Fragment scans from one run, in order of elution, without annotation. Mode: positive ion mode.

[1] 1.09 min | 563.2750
productMz = [563.2744,531.3715,503.3192,503.3045,503.2944,503.2844,503.2559,503.2116,466.3846,442.9259,335.1225,317.1946,267.1675,59.0618]
rel = [100,2,3,2,4,2,2,2,3,4,2,2,6,7]

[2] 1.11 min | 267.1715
productMz = [267.1716,249.2286,249.1710,249.1287,231.2030,211.1072,207.2042,184.1402,155.0481,149.1272,125.1017,98.9844,95.0812,80.9745]
rel = [72,2,1,2,1,31,1,1,30,2,2,100,3,6]

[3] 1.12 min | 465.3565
productMz = [465.3611,447.3507,429.3524,429.3286,424.1545,411.3301,405.1790,405.1651,405.1457,387.3293,315.2311,301.1405,279.2282,59.0628]
rel = [100,58,12,25,5,11,11,16,7,8,7,18,11,5]

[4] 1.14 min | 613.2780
productMz = [613.2759,596.1583,595.4243,335.2491,335.1245,334.0669,301.1415]
rel = [14,2,3,3,100,1,16]

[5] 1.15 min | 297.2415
productMz = [297.2410,280.1628,279.2280,265.2174,255.1331,206.0885,205.0861,150.0270,149.0226,137.1019,133.0655,93.0710,93.0372,57.0732]
rel = [32,49,16,10,6,32,12,89,100,4,4,4,4,6]

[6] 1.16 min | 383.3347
productMz = [383.3344,366.3010,365.3230,365.2946,365.2622,365.2213,351.2902,351.2227,347.2899,322.9914,301.1433,231.1004,157.0992,59.0614]
rel = [100,3,2,4,3,2,3,3,2,2,42,3,2,4]

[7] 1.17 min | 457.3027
productMz = [457.3045,440.3402,439.3471,422.3275,421.3647,404.3255,399.2626,399.2414,397.2634,397.2334,161.1342,133.1042,88.1120,59.0621]
rel = [100,2,2,3,2,3,3,4,2,1,3,1,1,21]

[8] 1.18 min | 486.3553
productMz = [486.3575,469.3811,469.3394,468.3687,451.3803,451.3521,433.3718,419.2853,415.3558,405.3647,399.2543,397.3379,331.2661,88.1123]
rel = [100,27,3,3,14,6,19,3,20,5,4,4,3,30]

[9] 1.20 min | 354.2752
productMz = [354.2782,337.2835,337.2611,337.2376,337.1813,336.2813,336.2490,322.2511,319.2632,305.2092,301.2509,259.2475,253.1445,88.1145]
rel = [100,28,16,9,19,6,19,10,19,6,12,6,17,55]

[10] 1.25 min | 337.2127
productMz = [337.2131,320.2281,296.1771,281.1619,279.1012,254.1441,254.1156,236.1365,216.9450,201.0419,187.1232,133.0674,131.0853,59.0627]
rel = [77,3,3,2,6,3,2,2,7,5,3,2,2,100]

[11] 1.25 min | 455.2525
productMz = [455.2515,437.3588,420.3172,419.3496,402.3217,401.3576,401.3358,395.3477,391.3586,384.3409,319.2683,119.0778,109.0964,59.0625]
rel = [100,14,3,29,3,5,10,23,6,3,5,4,1,64]

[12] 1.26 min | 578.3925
productMz = [578.3923,520.3400,502.3267,184.0731,104.1067]
rel = [16,100,6,13,2]

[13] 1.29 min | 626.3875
productMz = [626.3908,609.4495,609.4025,591.4603,573.4547,568.3378,566.3317,550.3281,544.3134,184.0732,104.1072]
rel = [19,1,1,1,3,100,1,6,1,6,3]

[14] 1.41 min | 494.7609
productMz = [477.3859,477.3568,476.3951,476.3295,476.3010,459.3786,459.3495,441.3281,440.3592,434.3775,417.2313,318.2604,184.0718,104.1079]
rel = [15,16,19,12,6,9,11,9,15,9,14,6,100,9]

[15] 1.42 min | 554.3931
productMz = [554.3924,537.4121,519.4044,501.3929,496.3398,478.3305,413.2658,184.0726]
rel = [19,1,2,1,100,3,2,37]

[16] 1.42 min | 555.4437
productMz = [542.3196,538.4108,520.4084,497.3430,496.3397,479.3306,414.2722,185.0765,184.0733]
rel = [1,2,3,100,12,3,2,7,27]

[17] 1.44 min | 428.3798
productMz = [428.3813,411.3039,411.2276,411.2020,393.3383,379.2894,361.2762,343.2737,327.1839,308.1902,285.1614,267.1602,88.1119,59.0625]
rel = [98,13,11,12,11,12,25,11,46,14,9,100,10,27]

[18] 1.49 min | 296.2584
productMz = [296.2587,279.1596,205.0855,149.0232,121.0274]
rel = [6,20,18,100,3]

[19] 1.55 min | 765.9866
productMz = [765.9886,534.3033,519.3047,518.3204,510.3461,459.2471,104.1091]
rel = [32,2,1,100,2,22,2]

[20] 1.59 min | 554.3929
productMz = [554.3927,496.3393,478.3282,184.0727,104.1064]
rel = [14,100,8,12,2]

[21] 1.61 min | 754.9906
productMz = [754.9901,519.3203,518.3190,496.3390,478.3289,459.2482,184.0732,104.1069]
rel = [43,1,100,69,5,17,5,3]

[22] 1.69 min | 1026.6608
productMz = [1026.6659,1014.6720,1014.6407,1013.6543,560.3065,544.3370,534.2914,523.3689,519.3203,518.3216,496.3538,496.3256,492.3443,459.2460]
rel = [100,5,2,62,3,14,4,2,5,41,2,2,2,6]

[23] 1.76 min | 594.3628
productMz = [594.3562,592.4906,559.4674,558.4730,535.3085,535.2769,534.3621,534.2850,478.2664,475.2253,431.1928,281.2355,184.0728,104.1079]
rel = [100,1,5,1,2,13,2,5,2,1,2,2,12,1]

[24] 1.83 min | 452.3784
productMz = [452.3752,435.3580,435.3403,417.3410,417.3086,399.3262,389.3417,375.3219,371.3181,279.2474,279.2269,253.1830,239.1549,85.0327]
rel = [100,5,3,14,2,10,15,2,3,3,4,1,1,2]

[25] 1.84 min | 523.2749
productMz = [521.6938,505.3481,340.2941,185.0754,184.0725,124.9997,105.1101,104.1075,86.0973]
rel = [5,63,5,28,100,5,6,22,4]

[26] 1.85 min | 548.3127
productMz = [531.2809,530.3601,489.2364,184.0730,162.9558,125.0000,104.1061]
rel = [6,35,76,100,4,4,25]

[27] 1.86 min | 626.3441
productMz = [626.3419,609.4737,608.4075,608.3662,591.4566,573.4620,566.3191,555.4487,544.3362,485.2614,463.2198,415.3687,346.0186,295.2307]
rel = [100,21,7,5,10,5,13,7,73,20,25,6,13,10]

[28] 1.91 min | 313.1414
productMz = [313.1404,296.2654,295.2633,295.2223,295.1738,239.0734,235.1474,220.1294,205.0847,149.0223,137.1287,121.0992,121.0302,91.0557]
rel = [57,10,8,4,4,5,18,9,28,100,6,6,14,69]

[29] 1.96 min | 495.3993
productMz = [495.4064,477.3994,477.3690,477.2293,477.1850,459.3944,459.3698,441.3705,431.3895,423.3584,413.2556,393.3721,317.2503,213.1558]
rel = [100,45,6,5,5,11,13,29,13,7,4,7,4,4]

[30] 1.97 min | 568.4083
productMz = [568.4081,510.3554,492.3425,184.0731,104.1071]
rel = [16,100,7,10,2]

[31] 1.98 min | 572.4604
productMz = [572.4619,555.4537,555.4308,513.2805,373.2352,372.2295,371.2440,371.2273,221.1413,179.1181,177.1110,134.0894,133.0841,89.0610]
rel = [100,2,4,1,11,9,2,3,1,1,3,1,3,2]

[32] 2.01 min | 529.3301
productMz = [529.3275,499.7864,492.3510,492.3278,492.2697,470.2700,445.2003,330.2218,329.2084,328.2160,316.9431,133.0853,104.1069,89.0617]
rel = [100,4,8,3,3,5,2,2,7,2,2,2,6,2]

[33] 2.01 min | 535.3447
productMz = [535.3436,518.3763,518.2513,517.3878,504.3492,476.2774,475.2505,434.1697,434.1523,377.1010,277.2166,255.1509,119.0779,104.1100]
rel = [100,5,5,5,3,31,3,12,3,2,4,5,2,3]

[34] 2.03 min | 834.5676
productMz = [834.5740,774.2783,554.3165,532.3431,473.2600,451.2110,433.1325,304.3100,184.0696,104.1000]
rel = [100,2,4,55,15,16,4,1,3,1]

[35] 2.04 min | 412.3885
productMz = [412.3861,395.3574,395.3225,380.2779,377.3431,377.3112,376.3289,371.2317,359.2930,345.2851,134.0751,88.1107,87.0483,59.0626]
rel = [100,2,8,4,5,13,2,2,2,2,2,2,2,21]

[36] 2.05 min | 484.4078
productMz = [484.4091,467.3798,449.3765,449.3472,431.3641,431.3511,285.1830,284.1761,283.1756,178.1170,177.1121,134.0891,133.0857,89.0617]
rel = [100,20,4,3,2,2,20,13,11,2,4,3,4,3]

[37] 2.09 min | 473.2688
productMz = [473.2655,455.3975,420.3588,392.3607,301.1382,282.2479,219.1721,88.1151,59.0625]
rel = [100,1,3,1,5,1,1,1,14]

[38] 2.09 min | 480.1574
productMz = [480.1613,463.1276,445.1205,371.1020,355.0699,341.0204,339.2887,297.0817,281.0485,266.9945,223.0630,207.0318,167.0562,149.0434]
rel = [15,57,17,51,32,5,5,54,100,13,76,35,6,9]

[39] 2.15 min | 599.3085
productMz = [599.3131,582.2618,531.2740,470.2471,411.2010,411.1757,397.2051,371.2366,307.1167,263.1316,235.1467,219.1753,119.0869,69.0465]
rel = [100,3,73,3,2,5,9,2,2,7,4,2,12,11]

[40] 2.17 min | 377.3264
productMz = [359.3138,321.0252,317.0252,295.1942,261.0514,261.0341,256.9626,217.0488,214.9540,195.1211,147.0218,133.0857,98.9837,89.0580]
rel = [5,35,4,18,6,8,80,17,11,100,13,20,5,14]

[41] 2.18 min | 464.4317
productMz = [464.4291,447.3489,446.3044,429.3377,421.2655,411.3289,401.3422,356.0679,310.3085,292.2999,282.0540,223.1669,171.1400,88.1136]
rel = [90,40,71,35,9,40,16,11,63,100,12,21,22,47]

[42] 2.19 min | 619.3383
productMz = [617.4077,532.2955,531.3062,531.2734,119.0850,89.1165,88.1127]
rel = [10,5,5,11,5,15,100]

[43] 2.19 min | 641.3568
productMz = [641.3577,624.3364,606.3549,582.3521,524.3754,385.1728,363.2829,363.2521,301.1273,111.0914]
rel = [100,1,1,4,4,1,3,7,7,54]

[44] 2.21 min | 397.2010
productMz = [397.2025,380.3529,379.3104,356.2570,337.2271,315.1607,301.1359,296.1949,295.1925,263.1275,135.0795,133.0674,119.0846,117.0702]
rel = [72,5,9,5,6,11,6,100,11,16,4,7,36,7]

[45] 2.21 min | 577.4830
productMz = [577.4816,559.4700,541.4693,532.2811,531.2758,435.3481,415.3606,412.1854,398.2070,339.2440,264.1337,263.1314,120.0884,119.0874]
rel = [100,28,4,42,4,6,3,5,9,3,5,4,6,14]

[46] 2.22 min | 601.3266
productMz = [601.3275,583.3471,560.3583,546.3476,541.3166,345.2097,287.1168,133.0935,119.0923,71.0618]
rel = [100,2,1,6,3,9,1,1,1,15]

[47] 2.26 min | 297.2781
productMz = [297.2747,281.0586,280.1646,279.2383,279.2242,279.1570,265.2154,239.1206,206.0895,205.0819,177.1662,150.0259,149.0216,121.0287]
rel = [31,6,43,6,7,3,3,3,30,10,3,91,100,8]

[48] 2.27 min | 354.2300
productMz = [354.2328,337.3215,337.2956,337.2657,337.2360,336.2271,313.1657,296.1982,295.1953,294.2481,121.1007,103.0748,95.0833,59.0597]
rel = [45,3,15,5,3,2,5,10,100,4,4,2,2,2]

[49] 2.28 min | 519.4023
productMz = [519.4012,502.4105,502.3799,501.4074,501.3882,484.3708,483.3781,460.2980,460.2473,459.2481,459.2094,314.2720,313.2684,279.2341]
rel = [100,2,3,2,9,6,2,3,10,2,2,3,2,2]

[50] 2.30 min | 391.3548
productMz = [391.3559,279.1577,261.1486,251.0524,167.0353,149.0226,121.0312,113.1318,71.0868,59.0623,57.0738]
rel = [37,7,7,2,13,100,1,4,5,9,3]

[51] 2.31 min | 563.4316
productMz = [563.4242,504.2585,503.2496,339.2465,283.1844,105.1106,104.1074]
rel = [80,100,9,10,4,5,15]

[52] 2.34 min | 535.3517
productMz = [535.3572,526.3523,524.3690,522.6871,506.3647,490.3057,487.2775,447.2779,355.2139,341.3068,279.2225,184.0739,104.1084,86.1019]
rel = [100,5,96,2,22,12,47,3,3,2,4,14,10,4]

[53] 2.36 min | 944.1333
productMz = [944.1329,901.4586,840.5457,816.5238,816.0180,562.3279,547.3759,546.3838,546.3502,524.3795,487.2964,487.2732,104.1060]
rel = [100,5,8,4,34,7,11,2,37,2,3,11,5]

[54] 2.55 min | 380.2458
productMz = [363.2369,346.0012,339.2037,339.1790,339.1582,337.1610,322.2072,321.2084,251.0844,251.0423,185.0122,170.9933,102.1386,102.1273]
rel = [7,9,11,16,7,11,6,100,6,9,5,7,12,58]

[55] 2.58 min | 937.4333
productMz = [937.4379,877.2677,659.2849,655.3397,654.3333,638.3029,637.3069,584.3890,583.3883,581.2247,301.1399,219.1752]
rel = [93,1,100,3,3,4,7,2,3,1,40,1]

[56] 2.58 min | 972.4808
productMz = [972.4788,655.3333,654.3306,638.3089,637.3036,581.2416,525.1785]
rel = [26,2,36,6,100,18,3]

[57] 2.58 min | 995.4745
productMz = [995.4796,974.9124,698.3773,697.3278,696.3535,695.4008,695.3522,660.3098,659.2888,638.3092,637.3087,581.2328,359.3677,359.0775]
rel = [52,3,10,4,3,7,83,6,100,7,25,16,4,3]

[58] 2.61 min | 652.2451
productMz = [638.2891,637.3247,637.2916,635.3685,635.3227,635.2856,581.2474,579.2299,184.0746]
rel = [4,6,10,5,11,100,9,10,11]

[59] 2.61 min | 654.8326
productMz = [654.8309,638.3100,637.3044,582.2451,581.2416,526.1808,525.1799,469.1162,393.0859,337.0239]
rel = [2,37,100,11,58,2,17,3,5,6]

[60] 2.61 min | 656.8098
productMz = [656.8088,654.3287,648.2925,640.3113,639.3116,638.3071,637.3052,583.2460,582.2421,581.2433,527.1862,526.1870,525.1773,337.0228]
rel = [25,11,3,7,100,4,74,37,8,26,9,4,7,3]

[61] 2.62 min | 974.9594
productMz = [974.9606,966.4463,660.2913,659.2867,655.3359,654.3329,640.3081,639.3069,638.3113,637.3041,582.2377,581.2413,525.1810]
rel = [61,4,4,70,3,19,4,8,16,100,2,16,2]

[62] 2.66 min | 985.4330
productMz = [985.4266,976.9517,966.9252,678.2703,677.2520,676.2674,675.2631,660.2780,659.2857,655.3396,654.3275,638.3356,638.2987,637.2947]
rel = [100,3,4,5,3,4,95,4,86,7,4,3,9,3]

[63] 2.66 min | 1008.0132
productMz = [1008.0187,725.4089,725.3583,724.4127,719.2479,660.2979,659.2665,655.3358,654.3235,638.3038,637.3013,582.2394,581.2330,88.1138]
rel = [25,41,8,86,8,4,5,10,30,45,100,5,9,5]

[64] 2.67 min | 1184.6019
productMz = [1184.5973,654.3315,637.3022,581.2419,548.3002,531.2726,411.1764,397.2016,307.1162,263.1281,119.0853]
rel = [59,4,12,1,10,100,3,5,1,2,2]

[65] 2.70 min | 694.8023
productMz = [694.8044,693.1235,686.2880,677.5047,656.2762,637.3074,634.4556,634.4407,634.4182,581.2414,579.5343,525.1705,407.2676,59.0620]
rel = [34,4,15,3,17,42,3,2,2,15,100,3,3,6]

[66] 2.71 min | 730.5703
productMz = [730.5663,728.2461,713.5772,713.5427,670.3507,503.3172,475.3851,353.2325,299.2896,184.0739,133.0860,117.0938,89.0631]
rel = [100,1,1,10,1,2,1,1,1,1,2,1,1]

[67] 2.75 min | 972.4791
productMz = [972.4807,655.3392,654.3323,638.3065,637.3049,581.2415,525.1799]
rel = [31,2,31,5,100,13,2]

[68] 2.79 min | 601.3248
productMz = [601.3285,592.9164,583.4815,583.4553,583.3530,541.3513,472.2116,416.2606,323.2862,321.2554,164.1089,71.0833,71.0623]
rel = [100,2,4,7,3,10,4,2,4,5,2,1,20]

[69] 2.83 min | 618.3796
productMz = [618.3737,600.4736,531.2988,531.2694,340.2488,339.2482,338.2491,337.2337,88.1124,88.0776]
rel = [100,2,1,5,5,5,2,4,23,2]

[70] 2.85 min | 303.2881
productMz = [268.2055,242.9516,107.0727,89.0673]
rel = [26,100,100,45]

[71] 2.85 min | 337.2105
productMz = [337.2130,305.2495,279.0891,259.2495,254.1412,201.0436,59.0623]
rel = [71,5,7,1,3,2,100]

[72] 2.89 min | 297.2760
productMz = [297.2753,280.1630,279.2347,265.2569,261.2277,255.1375,210.1601,206.0897,205.2062,205.0830,150.0272,149.0240,121.0292,57.0755]
rel = [53,38,14,3,5,3,5,24,3,6,100,90,9,3]

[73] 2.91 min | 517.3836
productMz = [517.3845,499.4093,484.3189,482.4074,421.3037,323.2247,295.2279,295.2151,293.2049,247.1680,245.1459,239.1286,88.1165,59.0604]
rel = [100,2,2,2,2,2,1,4,8,4,2,2,1,2]

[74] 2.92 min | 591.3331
productMz = [591.3369,574.4321,574.4064,573.4854,573.4744,556.4418,533.3376,532.2859,531.3529,448.2734,403.3677,119.0829,60.0651,59.0625]
rel = [100,5,6,2,2,9,3,9,2,3,2,1,2,11]

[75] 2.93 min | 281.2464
productMz = [281.2497,265.0245,263.2479,207.0914,206.0903,205.0902,205.0841,151.0276,150.0259,149.0239,123.0377,122.0246,121.0251,93.0350]
rel = [13,4,4,26,9,5,2,100,84,55,2,3,6,2]

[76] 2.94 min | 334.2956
productMz = [334.2990,317.2725,299.2510,281.2502,263.2490,263.2321,245.2298,224.2021,197.1566,147.1236,123.1126,113.0569,111.1177,81.0710]
rel = [9,36,37,100,4,19,17,6,7,4,6,5,8,7]

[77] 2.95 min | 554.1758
productMz = [554.1783,537.1500,519.1392,503.1130,445.1216,429.0870,371.1020,355.0695,341.0181,297.0824,281.0516,266.9981,223.0634,207.0317]
rel = [30,11,6,1,3,2,100,64,3,5,19,17,23,8]

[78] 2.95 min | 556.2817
productMz = [556.2775,539.2546,373.0976,372.1061,371.0992,357.0674,356.0703,355.0689,283.0501,281.0499,268.9982,266.9999,225.0627,223.0645]
rel = [15,79,100,23,39,58,15,24,12,13,12,13,16,15]

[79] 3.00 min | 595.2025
productMz = [595.2051,578.5028,578.4807,577.4786,560.4750,559.4615,558.4484,535.3806,535.3480,391.3562,317.1135,279.2388,265.2101,59.0630]
rel = [100,1,9,11,15,10,1,3,3,1,8,2,2,17]

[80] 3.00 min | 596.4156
productMz = [596.4138,579.4959,579.4794,579.3804,578.4905,561.4841,543.4824,543.3674,533.4734,419.3827,403.3562,137.0587,111.1155,59.0632]
rel = [100,18,5,4,13,72,31,19,3,6,52,9,3,9]

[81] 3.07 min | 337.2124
productMz = [319.3086,279.0960,254.1426,225.1486,216.9491,151.0933,59.0632,55.0590]
rel = [1,7,2,1,3,2,100,1]

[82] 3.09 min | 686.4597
productMz = [669.3621,651.5125,651.4194,408.3085,391.2849,279.1558,266.1763,250.1912,250.1754,249.1776,221.1925,221.1689,220.1678,149.0249]
rel = [9,14,9,100,68,26,9,5,21,6,7,27,7,39]

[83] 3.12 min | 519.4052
productMz = [519.3975,475.3824,460.2633,442.3354,400.2863,382.3105,303.2376,281.0580,239.1611,159.0656]
rel = [100,10,3,2,2,9,3,2,9,1]

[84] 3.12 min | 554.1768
productMz = [554.1762,537.1459,519.1222,445.1038,371.1022,355.0723,341.0179,297.0806,281.0514,268.9717,267.0002,223.0614,207.0343,73.0473]
rel = [35,14,3,2,100,55,4,6,19,2,17,24,11,2]

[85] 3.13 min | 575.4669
productMz = [575.4662,557.4600,540.0844,515.3457,464.0211,461.3513,415.3464,297.1898,280.1617,279.1568,206.0866,205.0820,150.0264,149.0233]
rel = [100,36,3,2,3,4,2,2,17,24,6,6,5,12]

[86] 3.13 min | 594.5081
productMz = [577.4764,559.4719,557.6887,541.4666,523.4445,449.3651,435.3311,423.3467,420.2320,405.3787,391.3571,364.1698,363.1635,279.2310]
rel = [60,100,2,20,11,6,2,3,3,7,3,2,2,6]

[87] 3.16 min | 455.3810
productMz = [438.3711,437.3944,437.3620,414.2747,413.2574,411.2844,381.2975,301.1382,177.1332,59.0650]
rel = [15,7,13,100,6,19,6,5,4,26]

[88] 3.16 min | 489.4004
productMz = [471.4243,454.3937,454.3559,429.3330,429.3169,429.2430,369.2714,309.2080,301.1529,141.0157,97.1048,59.0634]
rel = [51,67,100,65,65,16,45,55,27,19,8,60]

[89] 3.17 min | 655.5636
productMz = [655.5577,638.3060,582.2461,581.2423,526.1797,525.1812,470.1123,444.3445,393.0866,59.0632]
rel = [100,84,25,4,5,1,1,1,1,7]

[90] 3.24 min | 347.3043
productMz = [330.0070,329.2965,255.2607,254.2624,186.1618,174.9919,133.0668,85.1086,83.0888,69.0443]
rel = [15,100,49,23,3,8,2,4,6,20]

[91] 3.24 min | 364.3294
productMz = [347.3063,346.3104,346.2894,329.3296,329.2957,328.3072,323.2236,273.2719,255.2580,254.2633,149.0238,109.1061,97.1022,71.0864]
rel = [48,4,5,2,70,3,100,8,11,3,5,2,3,3]

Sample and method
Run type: pooled QC
Method: positive mode QTOF lipidomics
Title: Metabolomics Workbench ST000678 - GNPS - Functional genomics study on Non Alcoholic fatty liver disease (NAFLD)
